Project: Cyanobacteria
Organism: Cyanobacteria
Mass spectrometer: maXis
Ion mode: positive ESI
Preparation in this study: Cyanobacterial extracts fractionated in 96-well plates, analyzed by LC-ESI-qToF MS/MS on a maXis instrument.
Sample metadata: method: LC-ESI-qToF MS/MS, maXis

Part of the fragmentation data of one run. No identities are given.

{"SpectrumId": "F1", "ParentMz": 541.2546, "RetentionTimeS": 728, "peaks": [[123.083, 59], [135.006, 57], [149.046, 60], [182.900, 57], [215.141, 69], [243.944, 63], [265.965, 99], [270.980, 84], [287.147, 57], [311.936, 64], [336.925, 66], [338.139, 60], [361.023, 58], [362.938, 57], [371.234, 63], [419.070, 57], [422.466, 55], [509.386, 55], [538.594, 92], [539.363, 100], [539.561, 55], [539.597, 66]]}

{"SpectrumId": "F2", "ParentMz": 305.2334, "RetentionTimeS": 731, "peaks": [[89.997, 68], [157.178, 65], [199.113, 68], [212.235, 93], [213.161, 84], [213.239, 82], [250.176, 75], [254.186, 77], [267.160, 77], [303.105, 100], [303.146, 53], [303.185, 72]]}

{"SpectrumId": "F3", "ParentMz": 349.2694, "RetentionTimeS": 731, "peaks": [[160.140, 71], [218.178, 96], [219.178, 100], [284.185, 69], [301.121, 69], [308.261, 74], [347.129, 57], [347.163, 69], [347.228, 90]]}

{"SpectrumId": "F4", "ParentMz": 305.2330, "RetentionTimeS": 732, "peaks": [[123.864, 33], [130.156, 30], [146.121, 34], [165.111, 48], [192.020, 31], [212.240, 48], [241.194, 38], [303.107, 57], [303.141, 100], [303.199, 37]]}

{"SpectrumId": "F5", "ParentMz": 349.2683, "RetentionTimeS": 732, "peaks": [[161.134, 45], [213.213, 60], [214.965, 55], [218.174, 40], [239.112, 52], [283.098, 53], [347.142, 74], [347.262, 100], [349.273, 43]]}

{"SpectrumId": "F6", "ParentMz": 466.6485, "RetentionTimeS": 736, "peaks": [[141.126, 35], [149.022, 29], [172.121, 37], [226.949, 76], [243.940, 29], [265.960, 96], [270.985, 36], [276.171, 34], [296.330, 38], [313.111, 35], [316.175, 28], [329.174, 30], [338.158, 28], [343.116, 30], [362.928, 28], [399.068, 30], [427.284, 56], [463.284, 79], [463.778, 100], [464.268, 29], [464.309, 73], [464.521, 55]]}

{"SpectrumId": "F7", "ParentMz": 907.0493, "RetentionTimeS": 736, "peaks": [[189.090, 11], [216.916, 10], [226.951, 100], [270.974, 10], [289.167, 11], [294.939, 20], [322.215, 10], [352.892, 10], [362.924, 39], [378.066, 12], [398.869, 12], [414.291, 11], [430.911, 12], [455.334, 14], [494.573, 15], [498.905, 26], [605.920, 13], [634.882, 24], [702.871, 16], [770.856, 22], [903.565, 24], [904.574, 15]]}

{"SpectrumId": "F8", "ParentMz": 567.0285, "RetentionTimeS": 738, "peaks": [[158.963, 22], [160.968, 7], [217.101, 7], [226.951, 100], [294.939, 25], [362.927, 79], [363.935, 9], [413.753, 7], [430.916, 66], [465.513, 8], [497.251, 7], [510.574, 8], [532.859, 12], [533.118, 8], [536.578, 8], [547.311, 11], [551.457, 7], [563.863, 6], [564.369, 18], [564.614, 8], [565.330, 9], [565.365, 12]]}

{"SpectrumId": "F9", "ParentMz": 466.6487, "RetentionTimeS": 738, "peaks": [[129.988, 39], [130.943, 34], [158.962, 47], [172.115, 36], [173.085, 45], [242.285, 72], [242.937, 50], [243.285, 40], [263.020, 38], [265.955, 84], [268.026, 37], [309.276, 35], [310.316, 43], [330.164, 36], [374.982, 41], [380.443, 35], [461.354, 47], [463.391, 36], [463.772, 100], [464.128, 38], [464.291, 83], [464.415, 53]]}

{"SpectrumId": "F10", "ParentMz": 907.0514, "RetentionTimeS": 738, "peaks": [[158.962, 15], [226.952, 100], [283.261, 15], [328.402, 11], [339.199, 12], [362.925, 25], [378.903, 11], [430.910, 32], [460.235, 11], [566.886, 13], [576.256, 11], [634.873, 30], [702.859, 11], [770.852, 19], [791.927, 11], [838.843, 11], [857.762, 11], [903.568, 23], [903.629, 12], [904.574, 30], [904.704, 17], [904.860, 15]]}

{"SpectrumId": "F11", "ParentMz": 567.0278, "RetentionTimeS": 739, "peaks": [[129.987, 7], [134.999, 6], [158.963, 49], [188.101, 6], [197.970, 6], [226.951, 100], [254.285, 6], [282.311, 10], [283.326, 6], [294.941, 33], [295.942, 8], [320.140, 6], [362.926, 87], [363.926, 12], [430.914, 60], [498.906, 9], [510.560, 7], [563.415, 9], [564.371, 6], [564.600, 8], [565.375, 12], [565.478, 9]]}

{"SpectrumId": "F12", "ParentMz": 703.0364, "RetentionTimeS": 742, "peaks": [[150.127, 17], [158.963, 27], [171.062, 7], [215.033, 7], [226.952, 100], [232.984, 8], [244.920, 9], [260.124, 9], [302.988, 9], [336.933, 8], [359.868, 8], [362.926, 23], [401.959, 9], [430.914, 82], [431.920, 14], [498.900, 22], [566.886, 21], [566.974, 8], [569.322, 13], [699.751, 12], [701.390, 7], [701.428, 12]]}

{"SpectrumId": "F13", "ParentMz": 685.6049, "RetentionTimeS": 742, "peaks": [[107.074, 13], [158.965, 10], [226.949, 14], [230.129, 10], [267.007, 10], [282.945, 10], [283.264, 12], [311.307, 15], [325.054, 12], [354.015, 11], [354.899, 13], [362.925, 16], [430.908, 17], [467.012, 10], [528.309, 10], [649.439, 15], [663.432, 13], [681.876, 11], [682.404, 17], [683.368, 15], [683.435, 100], [683.600, 12]]}

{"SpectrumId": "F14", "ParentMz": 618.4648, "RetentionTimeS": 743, "peaks": [[271.076, 17], [287.112, 14], [311.938, 10], [315.057, 89], [316.061, 35], [317.059, 44], [333.066, 100], [335.066, 52], [336.064, 16], [498.911, 10], [521.226, 90], [522.232, 39], [523.225, 60], [524.227, 20], [554.357, 13], [562.249, 11], [565.264, 11], [577.289, 90], [578.289, 30], [579.288, 57], [580.288, 20], [586.850, 10]]}

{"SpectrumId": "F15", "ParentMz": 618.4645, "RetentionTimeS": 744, "peaks": [[116.052, 6], [191.143, 11], [226.950, 10], [297.753, 7], [315.056, 100], [316.061, 14], [317.056, 24], [333.065, 82], [334.071, 13], [335.068, 31], [336.076, 7], [521.224, 86], [522.226, 28], [523.223, 48], [524.218, 13], [554.877, 6], [562.258, 8], [563.252, 11], [577.287, 62], [578.293, 34], [579.284, 39], [580.285, 12]]}

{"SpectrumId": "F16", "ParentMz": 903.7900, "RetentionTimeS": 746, "peaks": [[158.963, 28], [215.035, 8], [226.951, 100], [289.130, 9], [294.941, 13], [355.089, 9], [356.407, 11], [362.928, 13], [364.933, 9], [366.366, 8], [421.318, 8], [430.914, 14], [482.531, 14], [483.551, 8], [566.882, 13], [634.872, 32], [702.862, 25], [770.847, 41], [773.903, 9], [822.974, 9], [838.840, 15], [841.821, 9]]}

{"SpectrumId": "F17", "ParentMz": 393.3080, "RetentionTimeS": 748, "peaks": [[158.964, 100], [190.095, 53], [204.136, 75], [222.121, 56], [226.944, 53], [247.081, 69], [247.153, 69], [256.965, 57], [270.974, 53], [315.163, 72], [325.160, 62], [369.781, 85], [391.125, 57], [391.171, 69], [391.207, 49], [391.242, 60]]}

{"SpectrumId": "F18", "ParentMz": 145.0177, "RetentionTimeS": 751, "peaks": [[96.085, 5], [103.981, 100], [104.977, 4], [105.979, 33], [121.996, 75], [123.994, 43], [131.994, 90], [132.993, 6], [133.993, 21], [145.017, 16]]}

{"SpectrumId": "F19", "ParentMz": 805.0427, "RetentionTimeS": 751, "peaks": [[90.995, 9], [161.015, 16], [211.126, 8], [227.008, 100], [242.981, 11], [243.999, 9], [245.024, 11], [266.023, 10], [271.046, 10], [295.011, 13], [363.020, 30], [364.018, 11], [396.804, 10], [402.041, 11], [431.028, 28], [439.113, 9], [443.976, 9], [462.973, 9], [507.258, 9], [567.035, 19], [635.046, 15], [704.055, 9]]}
